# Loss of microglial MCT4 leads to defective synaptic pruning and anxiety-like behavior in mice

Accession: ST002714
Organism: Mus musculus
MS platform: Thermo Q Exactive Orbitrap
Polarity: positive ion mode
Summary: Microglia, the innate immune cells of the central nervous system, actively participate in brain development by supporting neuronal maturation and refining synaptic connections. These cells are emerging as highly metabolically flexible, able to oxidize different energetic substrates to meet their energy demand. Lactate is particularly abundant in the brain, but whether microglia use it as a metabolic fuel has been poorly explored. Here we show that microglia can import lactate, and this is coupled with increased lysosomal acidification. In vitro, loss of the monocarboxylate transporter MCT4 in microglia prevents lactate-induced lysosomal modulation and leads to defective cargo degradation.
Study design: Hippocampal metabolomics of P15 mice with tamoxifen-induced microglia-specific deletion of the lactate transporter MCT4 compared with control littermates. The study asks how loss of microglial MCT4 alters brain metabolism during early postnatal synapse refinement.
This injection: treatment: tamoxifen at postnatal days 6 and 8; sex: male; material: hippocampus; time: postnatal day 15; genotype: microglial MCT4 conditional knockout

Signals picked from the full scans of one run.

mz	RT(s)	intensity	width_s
115.964	60	3.1e5	3
183.986	60	1.3e5	4
222.023	60	3.8e4	6
130.982	60	3.5e4	3
133.106	60	2.4e5	5
204.980	60	3.9e4	3
194.118	60	3.6e5	4
153.066	60	2.1e5	4
173.079	60	1.2e5	6
154.050	60	8.1e4	4
112.520	60	7.7e4	5
197.985	60	4.9e4	5
237.955	60	4.2e4	17
236.972	60	3.8e4	3
155.001	60	3.6e4	5
175.048	61	2.5e5	4
100.510	61	3.0e5	50
133.975	61	1.1e5	16
181.993	61	8.0e4	33
182.962	61	4.8e4	3
127.039	61	4.0e4	3
151.097	61	3.8e4	7
116.962	61	1.6e5	52
101.509	61	5.6e4	9
162.059	61	5.1e4	5
150.996	61	3.9e4	7
113.960	62	1.2e5	16
227.201	62	3.9e4	7
159.962	62	3.7e4	5
114.017	62	3.4e4	4
242.536	62	5.4e4	5
141.994	62	4.7e4	11
139.999	62	3.2e4	2
138.991	62	3.0e4	3
184.986	63	4.3e5	55
110.016	63	2.0e5	5
154.984	63	1.7e5	3
90.507	63	1.7e5	18
218.139	63	1.6e5	4
186.981	63	1.6e5	20
262.165	63	8.5e4	3
233.150	63	4.5e4	3
141.051	63	4.1e4	11
129.066	63	3.8e4	5
100.011	63	4.3e5	52
182.977	63	9.1e4	5
339.904	63	7.2e4	3
165.983	63	4.4e4	2
196.039	63	4.1e4	4
119.026	63	3.6e4	2
380.887	63	2.9e4	2
154.984	64	1.6e5	6
115.964	64	3.7e5	44
110.016	64	2.1e5	6
157.021	64	4.8e4	3
217.106	64	4.7e4	6
119.014	64	4.1e4	4
173.118	64	2.8e4	2
111.023	65	9.1e4	9
98.961	65	4.9e4	7
187.127	65	4.4e4	38
241.216	65	4.1e4	6
118.032	65	3.4e4	3
111.541	65	2.3e5	16
161.970	65	4.9e4	19
269.248	65	3.4e4	4
70.065	65	3.2e4	3
227.128	65	2.9e4	2
182.978	65	9.3e4	6
111.537	65	4.9e4	5
124.544	65	4.5e4	6
77.001	65	4.1e4	2
123.965	65	3.4e4	2
97.065	66	3.9e4	4
197.993	66	3.5e4	4
117.960	66	1.5e5	52
113.960	66	1.3e5	10
112.021	66	8.7e4	15
155.013	66	8.5e4	23
252.944	66	8.1e4	33
143.981	66	5.0e4	20
140.992	66	4.8e4	6
169.123	66	4.3e4	5
106.992	66	3.3e4	2
100.513	66	2.8e4	5
235.960	66	8.4e4	25
181.122	66	3.7e4	5
102.128	66	2.8e4	3
89.008	67	9.7e4	16
112.520	67	6.9e4	6
107.529	67	6.2e4	24
81.015	67	6.0e4	17
85.076	67	1.2e5	12
201.029	67	5.8e4	2
172.019	67	5.2e4	46
209.015	67	4.5e4	2
154.942	67	3.8e4	5
132.066	67	3.3e4	5
91.524	68	1.0e5	33
172.153	68	4.9e4	14
194.118	68	5.9e5	2
89.506	68	1.7e5	1
160.076	68	9.6e4	2
100.014	68	6.1e4	21
117.982	68	5.9e4	14
92.522	68	3.3e5	49
84.056	68	1.5e5	66
126.990	69	1.1e5	33
109.101	69	6.7e4	57
126.956	69	5.6e4	23
130.492	69	4.7e4	16
314.850	69	4.5e4	6
417.847	69	4.3e4	3
82.014	69	3.4e4	4
133.927	69	3.0e4	4
90.977	69	3.1e5	14
153.139	69	1.7e5	6
83.517	69	1.1e5	8
208.191	69	7.8e4	22
94.065	69	4.9e4	7
208.040	69	2.8e5	12
193.974	69	1.4e5	11
261.917	69	1.0e5	24
182.977	69	9.8e4	5
94.546	69	8.5e4	11
236.957	69	8.0e4	26
260.011	69	7.3e4	14
114.961	69	7.0e4	51
82.019	69	6.8e4	9
94.547	69	6.4e4	17
128.071	69	5.7e4	48
296.971	69	5.5e4	8
125.038	69	5.3e4	19
331.915	69	5.1e4	10
103.532	69	5.0e4	12
366.865	69	4.8e4	20
131.011	69	4.4e4	7
332.934	69	4.2e4	7
184.990	69	4.2e4	18
253.008	69	4.2e4	4
70.065	69	4.0e4	2
68.993	70	4.6e5	25
176.014	70	2.7e5	43
171.006	70	1.4e5	17
131.534	70	1.2e5	18
163.491	70	1.1e5	13
135.992	70	6.3e4	20
100.112	70	5.5e4	12
97.065	70	5.1e4	3
135.970	70	4.7e4	41
101.509	70	4.6e4	16
195.138	70	4.5e4	15
241.216	70	4.5e4	16
181.084	70	4.3e4	2
608.089	70	4.1e4	15
87.055	70	3.4e4	2
119.014	70	3.1e4	2
126.972	70	2.4e5	52
103.032	70	1.7e5	14
134.973	70	9.1e4	47
180.472	70	8.6e4	5
264.990	70	5.1e4	9
150.996	70	5.0e4	9
193.989	70	4.8e4	43
164.067	70	4.6e4	15
72.009	70	4.5e4	2
131.979	70	4.4e4	5
197.993	70	4.3e4	9
140.951	70	3.4e4	2
157.989	70	3.2e5	20
207.986	70	1.9e5	29
194.022	70	4.4e4	6
131.969	70	3.8e4	3
196.017	71	6.8e5	9
199.988	71	6.4e5	26
116.002	71	5.8e5	49
156.991	71	5.3e5	19
271.916	71	4.6e5	21
138.496	71	3.8e5	17
171.035	71	3.0e5	18
328.915	71	2.9e5	11
158.986	71	2.1e5	19
153.994	71	2.0e5	18
236.907	71	1.6e5	19
96.961	71	1.5e5	31
212.012	71	1.4e5	10
183.986	71	1.4e5	7
247.943	71	1.4e5	16
298.878	71	1.2e5	21
162.998	71	1.1e5	19
255.944	71	1.1e5	9
95.044	71	1.1e5	17
164.930	71	8.8e4	18
217.105	71	8.4e4	4
288.922	71	8.3e4	11
323.888	71	6.8e4	16
181.015	71	6.6e4	16
220.891	71	5.5e4	28
219.988	71	5.4e4	19
255.232	71	5.4e4	52
326.920	71	5.3e4	8
132.531	71	5.3e4	14
103.054	71	5.2e4	11
150.128	71	4.9e4	6
179.991	71	4.4e4	23
214.518	71	4.4e4	3
182.962	71	4.1e4	9
149.060	71	4.0e4	7
180.160	71	3.8e4	6
172.953	71	3.7e4	2
199.015	71	3.4e4	3
151.006	71	3.2e4	3
77.999	71	6.3e5	25
148.019	71	4.7e5	45
99.012	71	4.1e5	55
90.009	71	4.0e5	19
102.533	71	3.4e5	16
367.150	71	3.0e5	5
82.022	71	2.7e5	20
312.943	71	2.6e5	7
130.509	71	2.4e5	15
198.001	71	1.5e5	34
130.534	71	1.3e5	11
180.045	71	1.3e5	7
227.983	71	1.1e5	26
213.983	71	1.1e5	11
154.486	71	9.7e4	6
73.532	71	8.7e4	17
127.050	71	7.7e4	7
190.993	71	7.7e4	13
119.037	71	7.5e4	8
106.029	71	7.0e4	10
245.945	71	5.7e4	20
201.991	71	5.7e4	20
141.051	71	5.4e4	7
122.097	71	5.0e4	11
132.048	71	4.7e4	10
115.017	71	4.4e4	3
181.123	71	4.4e4	32
285.894	71	4.3e4	12
169.123	71	3.9e4	2
115.029	71	3.8e4	1
238.953	71	3.3e4	3
113.017	71	1.4e5	16
275.960	71	5.5e4	18
118.065	71	5.0e4	16
124.544	71	4.4e4	6
100.051	71	4.2e4	12
212.001	71	3.7e4	11
110.023	72	2.2e5	8
209.946	72	2.1e5	15
355.876	72	5.9e4	18
188.458	72	9.3e4	12
93.024	72	3.3e4	3
224.012	72	2.5e5	14
123.049	72	2.1e5	16
111.522	72	1.7e5	17
84.057	72	1.2e5	12
113.036	72	6.7e4	12
77.001	72	5.3e4	8
200.985	72	4.5e4	4
247.965	72	4.1e4	3
126.537	72	4.0e4	3
130.522	72	3.6e4	3
139.998	72	2.9e4	2
171.993	73	4.7e5	26
110.016	73	2.7e5	5
199.030	73	2.2e5	20
154.984	73	2.1e5	10
121.084	73	1.7e5	11
185.024	73	1.3e5	17
152.947	73	1.2e5	15
182.978	73	1.1e5	7
90.523	73	9.7e4	6
174.999	73	9.1e4	6
156.995	73	8.5e4	8
81.518	73	7.8e4	6
104.532	73	5.5e4	9
189.980	73	4.7e4	5
215.980	73	4.7e4	3
116.524	73	4.4e4	5
199.133	73	3.8e4	10
169.009	73	3.7e4	6
260.924	73	3.6e4	2
143.070	73	3.1e4	2
110.016	73	1.8e5	6
157.086	74	4.7e4	6
230.009	74	3.7e4	5
158.036	74	4.0e4	5
110.025	75	1.1e5	19
154.999	75	7.5e4	20
417.847	75	3.9e4	9
138.986	75	3.4e4	12
221.121	75	3.1e4	3
249.970	75	2.8e4	5
158.081	75	2.3e4	2
87.055	75	3.1e4	6
97.040	75	2.9e4	3
200.985	75	2.1e4	2
99.514	75	7.7e4	23
112.520	75	4.5e4	18
282.905	75	3.8e4	3
131.979	75	3.6e4	2
132.066	75	3.3e4	8
89.011	75	2.8e4	4
113.960	76	1.0e5	2
183.986	76	1.0e5	3
283.019	76	4.4e4	4
131.979	76	4.3e4	3
141.965	76	3.9e4	4
170.961	76	3.4e4	4
167.020	76	3.4e4	4
428.028	76	3.3e4	3
264.990	76	3.1e4	3
94.521	76	3.1e4	3
200.991	76	2.8e4	3
165.983	76	2.8e4	4
181.084	76	3.5e4	4
111.023	76	8.2e4	3
70.514	76	6.7e4	45
211.132	76	3.6e4	3
277.965	77	6.9e4	11
138.991	77	3.4e4	7
154.984	77	1.6e5	5
169.123	77	4.3e4	29
131.980	77	4.0e4	3
189.980	77	3.6e4	3
226.016	77	3.6e4	6
169.998	77	3.4e4	5
91.528	77	3.4e4	9
180.160	77	3.4e4	8
155.071	77	3.0e4	2
220.935	78	1.5e5	4
238.928	78	8.3e4	33
133.975	78	8.1e4	10
156.966	78	8.0e4	43
140.068	78	7.0e4	3
288.942	78	5.6e4	21
123.117	78	3.8e4	12
190.980	78	3.5e4	6
110.017	78	1.8e5	7
131.969	78	4.8e4	2
112.956	78	3.7e4	4
173.078	78	3.7e4	4
213.979	78	3.0e4	3
116.524	78	2.9e4	3
232.928	78	2.9e4	2
89.002	78	2.7e4	3
98.518	79	3.6e4	5
86.007	79	2.9e4	1
97.534	79	2.9e4	4
214.518	79	4.8e4	17
72.009	79	3.8e4	12
119.957	79	2.9e4	2
91.025	80	1.8e5	49
104.524	80	9.9e4	6
83.063	80	5.9e4	2
211.132	80	3.1e4	2
113.960	80	1.3e5	6
149.060	80	4.1e4	7
243.017	80	3.1e4	8
129.959	80	3.1e4	2
87.092	81	3.8e4	4
230.009	81	4.9e4	4
107.951	81	4.2e4	10
158.045	81	3.4e4	5
111.055	81	2.9e4	10
307.083	81	1.8e5	7
79.520	81	1.3e5	19
81.015	81	7.4e4	17
223.523	81	4.0e4	4
127.112	81	3.5e4	8
143.107	81	2.9e4	2
172.953	82	6.5e4	15
125.961	82	4.0e4	9
228.232	82	2.8e4	4
120.981	82	2.6e5	8
160.973	82	1.3e5	24
248.901	82	9.2e4	20
144.102	82	6.2e4	54
269.284	82	5.9e4	22
83.063	82	5.3e4	3
93.016	82	5.2e4	19
181.084	82	4.4e4	4
152.057	82	3.5e4	14
136.076	82	3.5e4	3
183.138	82	3.5e4	10
232.928	82	3.4e4	3
104.532	82	3.4e4	5
195.123	82	3.4e4	3
283.019	82	3.4e4	2
261.037	82	3.3e4	2
271.001	82	2.9e4	5
326.920	82	2.9e4	6
72.045	82	2.6e4	3
98.509	82	1.4e5	15
137.024	82	2.8e4	5
98.060	82	2.6e4	5
108.959	83	2.1e5	23
118.943	83	1.1e5	16
